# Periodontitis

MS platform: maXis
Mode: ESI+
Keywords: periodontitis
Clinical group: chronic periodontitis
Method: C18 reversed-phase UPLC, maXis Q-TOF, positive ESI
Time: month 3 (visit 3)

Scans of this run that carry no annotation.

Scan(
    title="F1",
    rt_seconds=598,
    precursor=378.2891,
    peak_list=[(112.028, 35.2), (131.002, 11.0), (223.047, 18.5), (245.161, 12.4), (295.196, 6.5), (323.229, 8.3), (341.239, 10.7), (342.236, 7.0), (359.243, 9.2), (378.290, 100.0)]
)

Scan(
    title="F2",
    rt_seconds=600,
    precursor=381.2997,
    peak_list=[(112.028, 21.0), (131.002, 12.3), (223.048, 10.4), (245.159, 10.5), (341.236, 9.0), (359.247, 7.7), (378.287, 9.1), (378.792, 20.9), (379.291, 12.0), (381.298, 100.0)]
)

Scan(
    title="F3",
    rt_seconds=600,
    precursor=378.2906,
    peak_list=[(112.027, 25.9), (121.035, 2.5), (131.003, 8.0), (149.012, 4.2), (223.048, 17.5), (245.159, 12.0), (323.225, 7.7), (341.237, 10.8), (359.245, 8.1), (378.290, 100.0)]
)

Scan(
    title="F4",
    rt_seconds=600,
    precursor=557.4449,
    peak_list=[(112.028, 31.6), (223.050, 18.3), (245.159, 44.3), (341.238, 6.8), (359.248, 6.2), (378.291, 100.0), (378.790, 56.8), (379.293, 25.3), (415.273, 10.4), (557.441, 38.6)]
)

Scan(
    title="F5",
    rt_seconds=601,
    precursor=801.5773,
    peak_list=[(323.226, 50.8), (341.237, 90.4), (359.249, 78.3), (360.249, 32.5), (397.261, 15.6), (443.267, 100.0), (444.268, 29.7), (755.573, 35.0), (756.567, 16.6), (801.579, 43.0)]
)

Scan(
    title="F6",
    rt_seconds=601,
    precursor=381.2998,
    peak_list=[(112.028, 9.4), (131.002, 8.5), (223.048, 5.0), (245.157, 9.9), (341.237, 6.8), (342.242, 5.1), (378.290, 8.0), (378.792, 13.9), (379.292, 8.4), (381.298, 100.0)]
)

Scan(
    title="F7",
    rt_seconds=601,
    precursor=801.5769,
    peak_list=[(323.224, 48.2), (341.235, 87.8), (342.238, 23.3), (359.245, 65.7), (397.267, 17.7), (415.271, 12.9), (443.266, 100.0), (444.270, 22.9), (755.571, 31.5), (801.573, 28.8)]
)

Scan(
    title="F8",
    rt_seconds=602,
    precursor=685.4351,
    peak_list=[(286.078, 5.0), (341.240, 7.3), (378.284, 9.2), (381.299, 4.8), (484.243, 4.9), (485.139, 7.2), (504.397, 5.0), (504.767, 5.8), (681.521, 5.3), (685.438, 100.0)]
)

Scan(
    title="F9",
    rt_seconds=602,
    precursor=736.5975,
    peak_list=[(245.159, 5.7), (378.290, 17.4), (378.792, 7.6), (381.299, 100.0), (382.302, 16.8), (557.445, 11.6), (557.944, 6.5)]
)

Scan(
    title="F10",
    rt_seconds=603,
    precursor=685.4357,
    peak_list=[(112.029, 6.2), (129.993, 3.7), (132.114, 3.8), (184.077, 4.1), (341.241, 4.7), (353.276, 4.3), (378.283, 9.5), (485.145, 8.9), (683.444, 4.1), (685.433, 100.0)]
)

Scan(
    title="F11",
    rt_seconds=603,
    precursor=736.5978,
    peak_list=[(245.159, 3.5), (378.288, 14.0), (378.789, 6.5), (381.298, 100.0), (382.300, 20.7), (557.442, 13.0), (557.945, 6.2), (558.446, 3.7), (558.948, 3.9)]
)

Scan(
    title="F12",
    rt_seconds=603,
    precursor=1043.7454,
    peak_list=[(381.307, 8.3), (674.161, 5.8), (685.434, 100.0), (686.268, 6.2), (686.439, 63.4), (687.315, 33.6), (687.443, 12.7), (688.316, 10.3), (688.456, 6.9), (689.310, 5.5)]
)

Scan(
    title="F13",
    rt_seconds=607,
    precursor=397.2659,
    peak_list=[(112.028, 10.8), (131.001, 8.7), (223.049, 14.3), (245.154, 6.9), (323.226, 7.3), (341.238, 22.8), (359.245, 8.0), (378.289, 100.0), (378.792, 36.8), (379.294, 16.9)]
)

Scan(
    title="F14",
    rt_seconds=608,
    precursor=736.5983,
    peak_list=[(245.159, 3.3), (378.292, 27.8), (378.792, 15.1), (379.293, 5.6), (381.301, 100.0), (382.303, 40.9), (557.445, 14.7), (557.946, 8.5), (558.446, 3.6)]
)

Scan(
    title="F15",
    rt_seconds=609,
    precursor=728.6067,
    peak_list=[(237.168, 52.4), (370.301, 77.2), (370.801, 36.8), (371.302, 31.5), (399.295, 28.7), (549.454, 90.0), (549.952, 100.0), (550.458, 25.9), (685.431, 42.7), (686.439, 42.2)]
)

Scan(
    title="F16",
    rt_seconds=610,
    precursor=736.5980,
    peak_list=[(378.291, 29.8), (378.793, 14.2), (379.293, 4.7), (381.301, 100.0), (382.303, 36.8), (557.445, 14.5), (557.947, 8.3), (558.446, 3.5)]
)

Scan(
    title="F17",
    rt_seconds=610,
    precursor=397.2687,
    peak_list=[(131.002, 10.4), (149.012, 5.2), (223.049, 6.5), (323.228, 13.1), (341.236, 25.0), (359.247, 9.4), (378.289, 100.0), (378.791, 66.3), (379.294, 15.6), (379.793, 5.0)]
)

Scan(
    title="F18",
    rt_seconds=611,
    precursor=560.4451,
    peak_list=[(223.051, 11.2), (245.159, 20.1), (323.226, 9.0), (341.234, 8.8), (378.290, 100.0), (378.791, 54.2), (379.293, 16.0), (557.443, 27.0), (557.948, 28.6), (558.446, 14.3)]
)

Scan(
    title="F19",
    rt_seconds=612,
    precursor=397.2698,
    peak_list=[(131.001, 9.2), (149.010, 6.5), (223.050, 4.6), (323.226, 7.3), (341.236, 14.4), (359.247, 7.3), (360.249, 5.6), (378.290, 100.0), (378.790, 45.5), (379.289, 13.3)]
)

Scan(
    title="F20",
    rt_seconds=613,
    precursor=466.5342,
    peak_list=[(146.960, 6.2), (161.028, 9.8), (242.287, 12.5), (341.237, 7.8), (366.049, 6.8), (397.253, 13.9), (397.287, 6.5), (397.757, 10.1), (406.761, 6.5), (466.533, 100.0)]
)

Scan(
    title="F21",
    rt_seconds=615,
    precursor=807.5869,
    peak_list=[(324.233, 10.0), (374.460, 10.0), (381.297, 100.0), (382.303, 34.1), (404.730, 8.9), (404.852, 10.7), (447.256, 12.4), (449.282, 21.4), (451.288, 10.6), (761.576, 9.7)]
)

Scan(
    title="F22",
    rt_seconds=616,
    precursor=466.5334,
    peak_list=[(161.024, 4.7), (242.282, 5.7), (341.243, 6.8), (378.300, 14.6), (378.784, 5.9), (397.268, 8.8), (397.773, 6.9), (399.673, 7.4), (427.291, 9.8), (466.535, 100.0)]
)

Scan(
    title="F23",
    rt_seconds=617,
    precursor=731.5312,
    peak_list=[(245.161, 28.8), (370.306, 13.6), (378.290, 65.8), (378.786, 10.8), (399.289, 10.0), (550.450, 14.3), (557.442, 100.0), (557.944, 27.7), (686.444, 13.7), (731.537, 9.1)]
)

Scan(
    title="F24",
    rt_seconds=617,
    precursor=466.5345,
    peak_list=[(238.119, 2.8), (243.291, 2.8), (270.318, 3.6), (327.218, 3.9), (342.244, 2.7), (397.252, 2.7), (399.260, 2.3), (427.286, 3.4), (464.259, 3.3), (466.536, 100.0)]
)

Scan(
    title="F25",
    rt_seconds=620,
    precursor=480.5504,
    peak_list=[(179.109, 7.2), (323.226, 35.2), (323.276, 10.2), (341.235, 35.3), (359.249, 28.0), (377.261, 8.9), (381.299, 8.3), (397.252, 10.4), (443.267, 32.4), (480.551, 100.0)]
)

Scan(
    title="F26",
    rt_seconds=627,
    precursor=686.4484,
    peak_list=[(184.073, 5.1), (322.861, 4.5), (527.601, 5.0), (527.776, 4.0), (578.360, 4.5), (642.450, 3.1), (644.156, 4.7), (672.422, 4.6), (684.465, 4.4), (686.447, 100.0)]
)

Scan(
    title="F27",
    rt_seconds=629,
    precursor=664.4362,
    peak_list=[(495.261, 10.6), (496.272, 4.9), (524.497, 7.3), (525.506, 4.7), (551.336, 5.9), (552.323, 4.7), (607.393, 5.4), (608.382, 5.3), (661.493, 7.3), (664.435, 100.0)]
)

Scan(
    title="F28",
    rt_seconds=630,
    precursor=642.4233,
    peak_list=[(191.110, 5.8), (281.168, 7.1), (472.109, 4.2), (528.822, 4.2), (640.439, 6.7), (642.425, 100.0)]
)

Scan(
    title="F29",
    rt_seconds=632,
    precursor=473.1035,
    peak_list=[(116.053, 29.3), (117.055, 4.8), (128.146, 3.9), (172.114, 28.1), (173.117, 4.4), (174.117, 5.7), (286.031, 7.4), (471.105, 100.0), (471.437, 6.1), (473.104, 78.8)]
)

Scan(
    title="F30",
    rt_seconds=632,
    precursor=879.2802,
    peak_list=[(116.051, 6.5), (172.116, 13.3), (173.120, 4.2), (286.031, 4.5), (395.173, 5.2), (471.105, 100.0), (472.107, 17.1), (473.105, 67.3), (474.104, 9.7), (475.103, 9.5)]
)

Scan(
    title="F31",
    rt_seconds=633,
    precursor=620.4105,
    peak_list=[(340.366, 6.6), (405.875, 6.8), (412.068, 7.9), (463.308, 9.2), (602.209, 6.1), (617.452, 9.4), (618.464, 7.3), (620.411, 100.0)]
)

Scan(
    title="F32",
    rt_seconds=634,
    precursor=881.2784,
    peak_list=[(172.115, 22.7), (286.029, 10.4), (288.030, 6.2), (471.105, 100.0), (471.182, 6.6), (472.105, 15.5), (473.103, 78.0), (474.101, 26.1), (475.103, 7.8), (476.108, 7.5)]
)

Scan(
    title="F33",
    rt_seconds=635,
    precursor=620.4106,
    peak_list=[(240.913, 2.9), (378.287, 3.4), (413.059, 3.0), (617.469, 5.4), (617.934, 3.0), (618.455, 2.3), (618.516, 2.8), (620.409, 100.0)]
)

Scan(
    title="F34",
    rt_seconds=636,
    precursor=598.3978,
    peak_list=[(542.231, 6.1), (587.393, 5.4), (595.382, 9.5), (598.394, 100.0)]
)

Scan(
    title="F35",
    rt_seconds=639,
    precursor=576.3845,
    peak_list=[(390.860, 3.7), (392.854, 3.4), (464.820, 3.3), (472.198, 3.4), (484.785, 2.8), (533.219, 3.2), (553.378, 3.5), (573.426, 4.8), (574.268, 3.1), (576.382, 100.0)]
)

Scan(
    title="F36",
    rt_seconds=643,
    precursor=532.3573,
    peak_list=[(133.083, 4.0), (158.979, 5.2), (246.136, 5.5), (329.246, 4.4), (330.252, 3.6), (376.826, 5.6), (465.212, 8.2), (532.357, 100.0)]
)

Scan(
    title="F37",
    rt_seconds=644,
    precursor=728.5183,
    peak_list=[(146.976, 7.6), (184.071, 9.7), (367.317, 23.9), (368.323, 8.9), (685.435, 100.0), (686.440, 63.7), (687.430, 21.7), (688.440, 7.0), (726.542, 6.5), (728.510, 16.5)]
)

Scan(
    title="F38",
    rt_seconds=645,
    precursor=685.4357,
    peak_list=[(253.114, 2.9), (329.243, 8.1), (330.244, 3.7), (341.236, 2.1), (381.297, 2.9), (532.092, 3.4), (532.372, 3.4), (532.847, 2.7), (540.863, 2.3), (685.435, 100.0)]
)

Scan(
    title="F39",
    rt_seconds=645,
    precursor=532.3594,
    peak_list=[(329.244, 4.7), (465.223, 6.4), (473.803, 5.2), (521.378, 3.2), (528.026, 4.8), (529.408, 5.2), (529.477, 5.2), (530.407, 5.7), (532.359, 100.0)]
)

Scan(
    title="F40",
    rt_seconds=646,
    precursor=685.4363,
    peak_list=[(184.071, 5.2), (329.240, 5.4), (359.243, 2.5), (495.285, 1.8), (532.350, 4.0), (532.856, 2.0), (678.023, 2.0), (683.435, 3.4), (683.555, 2.6), (685.435, 100.0)]
)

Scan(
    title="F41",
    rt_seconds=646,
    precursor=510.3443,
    peak_list=[(133.089, 7.6), (172.111, 4.5), (240.916, 5.9), (377.243, 5.7), (467.791, 4.1), (469.884, 6.4), (470.385, 4.8), (508.354, 7.7), (510.345, 100.0)]
)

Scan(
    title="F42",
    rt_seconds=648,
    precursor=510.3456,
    peak_list=[(172.116, 3.9), (190.909, 4.5), (240.916, 6.3), (377.839, 5.7), (451.198, 3.1), (472.107, 7.1), (473.105, 4.9), (507.346, 7.9), (508.327, 4.0), (510.344, 100.0)]
)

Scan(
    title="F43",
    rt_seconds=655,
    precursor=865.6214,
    peak_list=[(622.740, 5.3), (632.810, 6.5), (861.513, 6.4), (862.498, 4.1), (865.619, 100.0)]
)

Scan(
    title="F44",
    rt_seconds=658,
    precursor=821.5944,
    peak_list=[(162.133, 4.4), (265.282, 3.4), (466.523, 10.0), (552.530, 5.3), (571.525, 3.5), (595.220, 4.7), (665.432, 4.7), (685.424, 11.0), (821.596, 100.0)]
)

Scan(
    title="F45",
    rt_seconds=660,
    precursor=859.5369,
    peak_list=[(307.361, 6.9), (369.269, 10.6), (387.318, 6.7), (414.267, 6.0), (466.532, 100.0), (467.536, 41.9), (468.542, 12.2), (477.300, 6.1), (723.515, 7.4), (857.655, 7.1)]
)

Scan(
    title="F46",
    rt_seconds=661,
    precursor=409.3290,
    peak_list=[(112.031, 2.2), (301.140, 3.0), (369.274, 1.4), (370.264, 1.5), (387.279, 1.6), (388.280, 1.8), (406.325, 4.8), (406.825, 3.0), (407.323, 1.5), (409.328, 100.0)]
)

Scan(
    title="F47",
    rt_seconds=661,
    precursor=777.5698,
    peak_list=[(184.080, 7.0), (385.229, 12.5), (393.301, 8.8), (394.301, 9.5), (409.334, 5.0), (413.261, 10.9), (444.313, 6.5), (466.527, 5.8), (533.781, 7.0), (777.570, 100.0)]
)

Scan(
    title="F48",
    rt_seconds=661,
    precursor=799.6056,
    peak_list=[(301.141, 8.6), (409.328, 22.2), (410.334, 15.0), (411.339, 4.1), (413.266, 100.0), (414.268, 21.4)]
)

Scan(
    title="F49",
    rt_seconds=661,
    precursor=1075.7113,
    peak_list=[(301.141, 10.0), (413.264, 30.4), (414.271, 17.7), (685.434, 100.0), (685.549, 5.9), (686.436, 63.9), (686.531, 5.9), (687.437, 19.1), (820.699, 4.7), (1075.711, 19.4)]
)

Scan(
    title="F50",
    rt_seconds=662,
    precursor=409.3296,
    peak_list=[(109.102, 5.7), (112.035, 3.5), (131.000, 7.1), (301.140, 5.9), (343.134, 3.4), (351.261, 3.2), (406.307, 4.6), (406.329, 5.7), (406.819, 4.7), (409.328, 100.0)]
)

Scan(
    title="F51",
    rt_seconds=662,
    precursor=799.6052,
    peak_list=[(301.139, 9.4), (409.328, 18.2), (410.329, 10.6), (413.266, 100.0), (414.267, 21.4)]
)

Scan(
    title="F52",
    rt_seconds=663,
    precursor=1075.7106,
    peak_list=[(301.128, 8.4), (409.326, 8.4), (413.262, 41.5), (576.902, 8.3), (685.435, 100.0), (686.435, 50.6), (687.426, 12.5), (703.448, 7.5), (806.252, 7.9), (1075.720, 22.5)]
)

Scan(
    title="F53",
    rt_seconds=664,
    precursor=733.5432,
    peak_list=[(174.815, 4.4), (184.074, 7.1), (300.891, 5.3), (392.280, 4.6), (564.533, 7.6), (730.969, 2.9), (731.483, 2.9), (731.625, 3.8), (733.544, 100.0)]
)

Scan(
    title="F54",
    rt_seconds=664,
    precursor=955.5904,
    peak_list=[(169.042, 6.8), (413.265, 9.1), (480.546, 7.7), (567.867, 6.5), (658.728, 6.5), (677.410, 5.7), (953.562, 8.1), (953.662, 9.9), (955.588, 100.0)]
)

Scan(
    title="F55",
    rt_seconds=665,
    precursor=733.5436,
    peak_list=[(184.075, 18.7), (329.246, 6.8), (466.543, 7.6), (577.508, 6.7), (578.501, 4.1), (663.558, 3.3), (733.543, 100.0)]
)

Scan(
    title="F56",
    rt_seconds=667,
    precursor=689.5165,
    peak_list=[(184.075, 8.7), (353.268, 3.2), (393.866, 3.3), (551.502, 3.6), (598.763, 4.2), (685.437, 8.4), (686.433, 9.3), (687.425, 3.1), (687.951, 5.6), (689.517, 100.0)]
)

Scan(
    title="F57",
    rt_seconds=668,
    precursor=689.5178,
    peak_list=[(184.074, 9.6), (211.026, 4.2), (265.082, 4.6), (384.840, 4.4), (685.430, 4.6), (685.653, 2.6), (686.445, 4.9), (689.517, 100.0)]
)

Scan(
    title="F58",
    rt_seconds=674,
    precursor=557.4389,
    peak_list=[(158.962, 6.0), (222.907, 5.4), (240.917, 5.6), (352.880, 7.7), (357.143, 8.2), (466.849, 5.8), (468.887, 5.6), (523.826, 8.6), (554.879, 10.4), (557.440, 100.0)]
)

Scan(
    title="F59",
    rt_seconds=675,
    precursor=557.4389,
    peak_list=[(222.910, 11.7), (240.915, 8.2), (308.904, 8.2), (330.873, 7.8), (376.895, 7.0), (400.843, 8.3), (450.808, 6.7), (554.364, 10.3), (555.381, 7.0), (557.439, 100.0)]
)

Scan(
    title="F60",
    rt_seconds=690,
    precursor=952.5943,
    peak_list=[(648.176, 8.1), (704.529, 6.6), (705.552, 8.3), (884.608, 100.0), (885.607, 68.6), (886.604, 27.9), (906.595, 15.0), (949.488, 6.7), (949.699, 10.2), (952.592, 23.8)]
)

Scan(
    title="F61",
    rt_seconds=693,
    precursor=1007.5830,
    peak_list=[(892.056, 6.6), (938.572, 7.8), (939.598, 100.0), (939.742, 8.0), (940.598, 54.7), (941.601, 26.9), (942.327, 5.5), (942.565, 8.0), (942.612, 5.9), (1007.585, 18.3)]
)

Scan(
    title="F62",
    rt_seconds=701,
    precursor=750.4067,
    peak_list=[(693.350, 5.6), (696.326, 3.5), (709.380, 100.0), (710.383, 50.1), (711.380, 62.4), (712.383, 23.3)]
)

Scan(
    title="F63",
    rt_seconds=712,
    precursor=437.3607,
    peak_list=[(163.028, 7.5), (191.853, 9.5), (371.170, 5.3), (379.387, 7.7), (435.209, 5.3), (435.334, 5.8), (437.357, 100.0)]
)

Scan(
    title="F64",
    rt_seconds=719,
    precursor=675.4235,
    peak_list=[(158.963, 2.4), (184.078, 2.7), (288.076, 1.7), (313.270, 2.2), (433.815, 1.6), (541.350, 1.6), (569.816, 1.6), (671.962, 1.7), (672.447, 2.2), (675.423, 100.0)]
)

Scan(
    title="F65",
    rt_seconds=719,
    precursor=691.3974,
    peak_list=[(266.970, 8.1), (308.294, 7.1), (392.869, 7.8), (525.592, 7.9), (550.521, 8.3), (551.510, 13.1), (552.528, 18.9), (553.534, 11.7), (633.795, 8.5), (691.397, 100.0)]
)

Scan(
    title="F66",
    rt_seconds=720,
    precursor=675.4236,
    peak_list=[(226.952, 2.9), (242.936, 1.7), (263.128, 2.5), (362.919, 1.4), (419.181, 2.0), (469.939, 1.5), (541.355, 2.3), (565.457, 1.8), (628.286, 1.7), (675.424, 100.0)]
)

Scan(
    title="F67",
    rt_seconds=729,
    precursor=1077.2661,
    peak_list=[(226.952, 5.0), (760.756, 6.1), (806.610, 3.9), (941.629, 3.9), (1075.723, 8.0), (1077.260, 100.0)]
)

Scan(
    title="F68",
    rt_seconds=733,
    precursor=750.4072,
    peak_list=[(653.317, 3.9), (693.346, 7.8), (694.342, 5.5), (695.350, 6.6), (709.379, 100.0), (710.382, 52.1), (710.481, 3.9), (711.379, 56.1), (712.380, 28.2), (713.379, 4.0)]
)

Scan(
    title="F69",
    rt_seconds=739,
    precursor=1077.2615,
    peak_list=[(438.867, 5.8), (527.865, 5.3), (775.200, 5.3), (785.728, 4.7), (793.888, 5.0), (879.667, 5.3), (890.007, 5.1), (1008.604, 4.9), (1020.721, 4.1), (1077.258, 100.0)]
)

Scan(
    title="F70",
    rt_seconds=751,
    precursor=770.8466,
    peak_list=[(158.963, 17.8), (226.952, 100.0), (289.153, 6.0), (362.923, 10.0), (430.913, 5.8), (498.898, 5.8), (566.895, 12.5), (703.432, 7.3), (703.449, 6.5), (704.464, 5.8)]
)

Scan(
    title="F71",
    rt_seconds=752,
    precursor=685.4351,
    peak_list=[(226.954, 5.4), (325.299, 4.9), (510.825, 7.2), (588.784, 5.3), (620.413, 5.7), (623.708, 5.1), (644.787, 4.9), (683.417, 5.3), (683.491, 5.8), (685.431, 100.0)]
)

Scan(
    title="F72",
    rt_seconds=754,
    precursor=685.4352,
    peak_list=[(158.959, 6.7), (226.949, 7.2), (227.958, 7.6), (298.920, 5.2), (459.383, 3.8), (619.523, 9.8), (620.422, 4.5), (647.943, 3.9), (683.496, 4.4), (685.436, 100.0)]
)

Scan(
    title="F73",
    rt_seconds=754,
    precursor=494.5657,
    peak_list=[(158.965, 15.5), (172.117, 10.4), (226.951, 41.2), (242.278, 7.0), (270.313, 5.3), (357.154, 6.5), (362.923, 6.5), (455.119, 6.6), (492.554, 10.4), (494.566, 100.0)]
)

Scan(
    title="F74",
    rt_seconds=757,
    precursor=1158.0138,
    peak_list=[(158.964, 5.0), (226.951, 13.3), (479.111, 4.3), (494.566, 100.0), (495.566, 51.4), (496.575, 8.6), (498.903, 5.6), (784.919, 4.3), (815.198, 4.3), (1158.004, 7.8)]
)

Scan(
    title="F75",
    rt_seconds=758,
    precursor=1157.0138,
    peak_list=[(226.956, 11.5), (283.015, 4.0), (494.393, 3.9), (494.565, 100.0), (495.572, 37.0), (496.571, 11.1), (497.570, 5.0), (685.421, 4.0), (1066.701, 4.7), (1157.005, 12.3)]
)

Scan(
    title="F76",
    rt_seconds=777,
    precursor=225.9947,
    peak_list=[(120.953, 17.5), (138.964, 25.6), (156.973, 39.8), (163.944, 12.2), (166.959, 30.1), (174.988, 12.5), (180.950, 10.7), (184.970, 100.0), (193.946, 15.4), (207.983, 17.8)]
)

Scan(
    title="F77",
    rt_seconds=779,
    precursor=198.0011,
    peak_list=[(106.989, 29.5), (120.953, 77.1), (138.962, 100.0), (140.959, 36.6), (156.971, 63.9), (174.980, 83.5), (175.985, 23.6), (176.980, 38.6), (179.990, 25.0), (198.000, 35.0)]
)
